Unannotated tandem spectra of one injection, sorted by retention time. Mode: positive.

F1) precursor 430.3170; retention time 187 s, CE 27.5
57.9360 3
80.9486 24
90.9773 95
97.0075 12
106.0116 4
158.9644 100
164.9209 11
205.2491 4
226.9520 52
294.8790 15
311.2957 27
352.4299 3
378.7946 3
430.3231 7

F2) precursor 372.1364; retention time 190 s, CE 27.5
66.0051 100
66.0071 20
82.9457 15
90.9773 32
91.0580 21
97.0061 17
98.9846 25
104.8852 9
117.1218 9
174.8662 11
174.9926 34
208.0480 10
219.7698 11
251.0007 14
283.2638 10
320.9256 11
327.0788 28

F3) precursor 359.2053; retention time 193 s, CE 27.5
54.0834 4
84.0193 4
90.9773 5
91.0548 8
92.0583 5
96.9223 6
97.0056 7
97.0084 10
119.9242 4
164.9209 100
166.7903 4
220.1457 4
222.8795 59
232.9082 19
258.8327 4
297.9466 4
334.2878 4
342.2150 6
349.0333 5

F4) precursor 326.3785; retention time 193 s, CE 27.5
59.0500 4
80.9486 4
89.0604 1
97.0074 4
98.9848 33
117.0915 2
145.8340 1
159.0419 10
164.9212 3
174.9925 9
178.8609 1
183.1015 1
233.0362 2
248.8481 1
255.1588 2
326.3788 100

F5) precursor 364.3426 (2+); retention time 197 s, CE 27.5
57.0707 19
65.7355 89
71.0864 16
73.0291 10
80.9485 12
82.9456 12
85.1019 11
89.0604 72
90.9774 37
95.5023 5
96.5689 6
97.0081 28
107.0708 10
117.0552 19
133.0862 31
149.0236 6
149.1173 8
151.0969 77
158.9642 7
159.9679 11
164.9208 28
170.1988 6
182.6891 5
251.0475 16
252.0507 14
306.8521 100
334.6019 6
335.7833 6
373.2697 6
605.2307 8

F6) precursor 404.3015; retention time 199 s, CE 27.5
51.9090 9
65.9931 100
80.9486 54
82.9456 26
85.0929 8
90.9773 20
97.0081 33
97.9293 7
134.9995 8
160.0516 8
164.9211 62
169.1371 7
171.0433 9
284.8706 24
306.8527 13
336.3565 10

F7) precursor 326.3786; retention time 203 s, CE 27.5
57.0707 3
59.0500 2
60.0816 1
61.9023 1
80.9485 4
97.0073 4
98.9848 37
101.9424 1
101.9464 1
117.0916 2
129.0710 1
140.9626 1
152.8441 1
154.8577 1
156.8031 1
159.0420 8
164.9212 4
172.2074 1
174.9928 8
181.9281 1
182.9645 1
187.7898 1
200.9838 1
212.8810 1
219.9703 2
233.0379 1
235.0502 2
312.7986 1
326.3788 100

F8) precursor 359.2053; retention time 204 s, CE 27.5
52.0070 3
53.0306 3
56.9219 4
77.0508 4
80.9486 9
81.9753 4
91.0549 7
96.9224 7
97.0058 8
97.0090 6
164.9210 100
222.8795 50
228.0782 4
232.9085 16
241.2741 4
297.0242 3
316.1675 4
328.0190 4
341.2129 5

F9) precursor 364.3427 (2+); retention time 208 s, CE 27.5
51.1596 5
52.1425 5
57.0707 8
60.0120 6
65.8573 75
71.0864 11
71.3402 5
73.0292 13
76.7490 5
80.9488 6
82.9457 5
83.5256 5
84.1944 5
89.0604 50
90.9772 41
96.9430 6
97.0084 17
104.8760 5
107.0709 8
107.1185 5
117.0552 7
133.0865 10
151.0968 87
158.9644 14
159.9681 7
164.9209 32
194.1656 6
251.0468 10
252.0504 17
273.1485 6
293.0095 7
306.8520 100
307.5379 7
397.3064 7
569.1179 7

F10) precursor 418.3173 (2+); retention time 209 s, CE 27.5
60.2787 13
66.4110 100
66.4129 24
66.4142 24
75.7739 12
78.6510 12
80.9485 25
90.9774 34
91.8305 13
95.3065 12
96.1986 11
96.9223 14
97.0056 20
97.0084 34
102.9282 12
103.1265 13
118.1941 16
163.1020 15
163.9355 13
164.9209 70
165.5948 15
175.1732 14
203.0513 13
213.8355 14
222.8798 33
224.8767 34
232.9088 36
282.8355 35
360.3089 14
515.8730 16
610.6957 15
716.5468 15
800.5248 17

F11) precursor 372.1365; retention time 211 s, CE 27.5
62.9084 11
66.0063 100
66.0083 41
82.9457 14
90.9773 41
91.0580 22
95.9315 15
97.0062 40
98.9848 46
107.9676 12
138.9984 12
157.0640 13
174.9930 25
250.9991 13
327.0786 34

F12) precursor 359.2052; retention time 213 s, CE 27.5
69.9987 4
80.9487 5
83.0751 3
91.0549 6
91.1033 3
96.9223 8
97.0072 8
149.0234 4
164.9209 100
210.8706 3
215.0833 3
222.8795 55
232.9085 18
341.2119 23

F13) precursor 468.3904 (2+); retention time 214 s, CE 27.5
65.9788 16
65.9807 55
68.0922 6
80.9485 43
81.3711 6
85.1018 7
89.0604 100
90.9773 6
97.0086 11
128.9538 9
133.0863 89
149.1175 15
149.6164 6
150.0461 5
158.9639 9
164.9206 9
177.1125 36
195.1230 9
206.8941 12
210.3816 6
216.9230 39
220.4689 6
222.8797 9
224.8770 8
239.1494 7
255.6558 6
264.9289 8
283.1757 76
368.7426 5
463.3664 7
517.1728 6
522.7747 7
641.7674 7
696.0353 5
865.1174 6
935.5671 7

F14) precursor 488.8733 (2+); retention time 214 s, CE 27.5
69.4048 4
72.3074 5
77.8163 4
79.8046 4
80.9485 38
90.9772 41
97.0067 23
97.3083 5
113.2925 4
133.0860 5
142.7328 5
152.0966 5
158.9645 56
164.9209 9
166.2584 5
172.3208 4
216.9230 100
226.9518 96
232.9088 5
262.4040 5
263.1323 6
282.5818 5
294.6393 6
294.8793 10
475.2399 6
625.8326 5
757.7565 7

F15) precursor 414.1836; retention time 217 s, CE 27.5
80.9485 31
82.9454 44
90.9773 38
97.0056 45
97.0083 56
102.1284 37
133.9521 24
147.0483 22
164.9209 46
220.9356 46
273.9870 24
285.7828 23
327.0780 100
340.9418 23

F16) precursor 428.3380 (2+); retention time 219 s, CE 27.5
66.4107 10
66.4129 30
66.4144 8
71.0864 100
80.9486 10
85.1019 73
87.0448 83
94.1167 5
97.0074 13
102.1283 5
107.9675 6
127.1484 21
133.0653 10
135.0810 12
138.1979 5
149.0969 5
153.0914 18
159.0809 8
161.0963 12
164.9209 24
177.0916 11
179.1073 10
216.9229 8
221.1179 29
224.8767 18
227.1283 14
232.9084 15
259.2069 14
292.8643 10
309.2795 13
336.6296 6
369.1249 9
411.1723 12
441.1485 5
542.3616 5
582.2133 5

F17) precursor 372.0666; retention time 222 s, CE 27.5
58.8956 7
65.9480 100
70.0058 8
82.9458 19
89.0599 9
90.9775 14
97.0061 28
98.9850 39
107.9677 10
169.9515 9
174.9930 18
232.1919 9
327.0792 15

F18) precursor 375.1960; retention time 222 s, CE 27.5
66.0052 2
66.0071 11
90.9773 3
97.0064 4
145.9268 1
164.9209 12
170.9402 1
180.8951 3
205.2027 1
247.9433 1
263.8584 1
269.9302 1
306.8524 8
331.0706 1
350.7525 1
360.1718 1
375.1963 100

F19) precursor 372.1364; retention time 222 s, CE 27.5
50.0224 18
71.0554 20
90.9773 66
97.0079 51
98.9849 100
103.0352 18
107.9672 27
121.0046 19
174.9924 50
177.0734 19
186.8787 19
258.1840 20
310.9258 20
313.2318 19
327.0786 55
355.8476 25

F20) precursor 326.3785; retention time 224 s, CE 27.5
57.0707 1
59.0500 2
80.9486 5
97.0055 2
97.0084 3
98.9848 48
109.9003 1
121.8584 1
159.0421 13
164.9209 2
174.9923 8
186.2213 1
205.0547 1
259.0273 1
320.0080 1
326.3788 100

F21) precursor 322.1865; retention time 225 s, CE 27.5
57.0707 30
71.0140 33
80.9486 76
90.0962 33
97.0071 89
117.9974 28
127.1336 28
138.9093 27
151.0967 35
180.8947 37
187.0971 100

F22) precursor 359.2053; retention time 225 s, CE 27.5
80.9486 7
90.9771 4
91.0549 7
92.0584 4
96.9224 8
97.0080 10
107.9672 5
112.9394 4
126.9025 4
149.0238 5
164.9210 100
208.9584 4
216.0874 4
222.8796 66
232.9086 26
303.1609 4
344.2815 5

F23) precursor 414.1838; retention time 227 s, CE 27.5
50.0461 20
80.9486 63
82.9456 38
90.0056 20
90.9773 96
97.0059 50
97.0091 41
102.1283 58
158.9647 20
180.7793 20
190.9725 19
192.1233 22
246.9344 22
285.8368 21
293.1640 20
327.0793 100
341.7743 24
348.9148 20
369.1249 32
373.8729 22

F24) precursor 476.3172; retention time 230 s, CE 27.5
52.9228 4
52.9240 4
61.0318 2
89.0604 7
90.9774 4
97.0063 10
118.1579 2
157.0240 2
164.9209 4
213.7510 2
222.8789 3
224.8764 5
232.9087 3
234.8056 3
290.8676 3
298.9286 2
417.7462 3
466.3172 3
476.3172 100

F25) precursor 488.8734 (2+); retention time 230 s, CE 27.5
76.3498 4
80.9486 31
84.2117 3
90.9773 35
97.0077 13
101.8831 4
149.0640 4
149.7945 4
158.9644 45
164.9211 7
197.1503 4
216.9232 100
219.0656 5
226.9519 80
258.2146 4
286.4489 4
294.8794 8
362.8664 5
496.6440 5

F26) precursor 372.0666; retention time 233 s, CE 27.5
74.8832 26
82.9458 27
97.0056 47
97.0083 71
98.9848 61
107.9672 38
127.8284 24
145.1609 27
174.9926 100
217.0515 33
250.9997 30
327.0791 53
341.0401 30

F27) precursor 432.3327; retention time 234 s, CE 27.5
55.9344 10
65.9103 100
65.9122 75
80.9485 34
82.9456 16
89.0604 16
90.9773 62
97.0071 54
98.0154 12
104.9479 13
142.1450 15
158.9647 31
159.9682 13
164.9210 38
271.1564 14
291.1393 12
294.1773 14
306.8517 83

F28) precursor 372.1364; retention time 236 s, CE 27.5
60.0819 25
82.9457 42
86.9771 23
90.9774 100
91.0580 34
97.0071 82
98.9848 63
163.9887 27
164.9216 27
173.8574 28
174.9925 57
279.7284 31
315.6650 29

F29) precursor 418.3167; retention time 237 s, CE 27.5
90.9773 46
96.9420 18
97.0082 83
101.9216 19
112.9228 16
164.9208 100
203.0670 22
220.8743 19
222.8795 61
224.8765 31
232.9083 49
233.1539 22
372.7648 20
399.9256 21
403.2750 21

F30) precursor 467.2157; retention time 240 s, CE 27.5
66.0548 40
80.9486 100
86.9451 3
89.0605 4
97.0064 12
98.9931 4
124.9151 4
164.9204 5
271.1906 11
293.1724 5
409.2560 15
417.1361 4

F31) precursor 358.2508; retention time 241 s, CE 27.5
53.9134 8
61.0727 10
75.9358 10
91.0549 66
93.0437 9
96.9224 13
96.9977 10
97.0061 20
97.0087 17
100.1101 8
149.0237 26
159.0211 19
164.9208 100
199.2090 9
215.0839 49
222.8793 64
232.9084 12
260.9560 10
275.1415 16

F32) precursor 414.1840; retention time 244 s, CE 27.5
80.9486 11
82.9456 16
90.9774 22
97.0058 15
97.0087 18
102.1283 17
133.8769 8
146.1799 8
159.1360 8
164.9207 10
272.1069 8
327.0787 28
347.0503 9
368.2310 18
369.1261 9
369.2338 100
375.1721 8

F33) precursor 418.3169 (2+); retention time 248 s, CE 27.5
60.6418 13
66.1760 100
67.6902 14
70.5321 11
80.9486 23
85.7340 10
87.1369 11
90.9773 14
91.7651 9
97.0059 28
97.0091 27
110.2335 12
143.8626 11
164.9210 33
191.5712 12
222.8800 33
224.8764 36
232.9080 28
282.9074 14
426.7216 13
436.4870 14
451.5069 11
701.3947 13
705.9853 14
717.7335 14
744.5383 14

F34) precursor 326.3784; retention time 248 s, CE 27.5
59.0499 5
66.0076 11
66.0095 2
68.0064 1
80.9486 5
81.0707 2
90.9775 1
97.0076 5
98.9848 40
117.0915 2
136.8643 1
159.0421 11
164.9209 3
174.9926 9
183.1023 2
213.1170 1
235.0499 2
244.9675 1
276.8417 1
326.3787 100

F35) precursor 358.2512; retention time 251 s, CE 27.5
57.0708 8
91.0549 80
97.0085 17
99.9317 7
112.9700 8
121.0290 8
122.0323 9
149.0237 29
164.9209 100
175.9622 8
177.0912 11
202.9109 9
209.0805 8
215.0837 51
222.8799 49
232.9086 28
239.8919 7

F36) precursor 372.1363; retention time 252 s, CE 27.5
59.0466 24
82.9456 52
90.9773 83
91.0581 47
97.0080 78
98.9848 100
159.0416 38
174.9929 59
221.8494 30
286.0116 34
291.8210 25
327.0789 77

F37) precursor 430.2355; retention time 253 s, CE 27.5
80.9485 8
82.9455 3
90.9773 24
97.0069 7
158.9645 21
164.9209 4
226.9520 12
294.8777 3
299.2478 2
311.2948 29
385.7910 2
389.2097 100
430.2385 5

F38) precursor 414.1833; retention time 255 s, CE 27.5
82.9456 43
90.9772 82
97.0085 69
99.0419 25
101.9612 27
102.1285 62
118.9413 29
164.9212 39
179.9969 37
189.8040 27
216.1344 27
223.2446 35
235.2552 26
238.0041 26
301.1422 41
302.1459 44
306.2707 31
314.6720 24
315.1195 25
327.0786 100
338.6722 33
347.2638 25
351.2238 43
362.7192 29
369.1248 37
369.2346 84

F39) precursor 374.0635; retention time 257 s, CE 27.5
69.9189 10
78.9269 9
90.9773 20
97.0061 25
97.0088 16
98.9848 35
121.0286 20
164.9208 14
174.9925 22
177.0915 45
245.1173 93
252.9974 11
262.1665 13
276.6977 11
301.1806 100
349.9615 11
357.2429 15
361.2383 15

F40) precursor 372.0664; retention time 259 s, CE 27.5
53.9142 15
53.9899 17
58.0029 18
78.0040 15
80.9486 27
90.9773 31
97.0072 100
98.9849 55
100.8850 17
114.9227 16
114.9940 18
116.0645 17
129.9495 16
174.9926 63
234.9470 17
251.0005 20
255.2871 16
271.1624 16
272.1105 20
286.0101 30
327.0789 45
356.0703 22

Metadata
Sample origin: Homo sapiens
Mass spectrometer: Thermo Q Exactive Orbitrap
Preparation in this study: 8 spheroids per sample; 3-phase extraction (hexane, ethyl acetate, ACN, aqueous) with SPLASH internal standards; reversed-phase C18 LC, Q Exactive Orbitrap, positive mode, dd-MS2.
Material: Adipocyte spheroids
Treatment: adipogenic differentiation cocktail
Extract: hexane phase
Strain: TERT-hWA
Method: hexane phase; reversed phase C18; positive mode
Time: day 6
Title: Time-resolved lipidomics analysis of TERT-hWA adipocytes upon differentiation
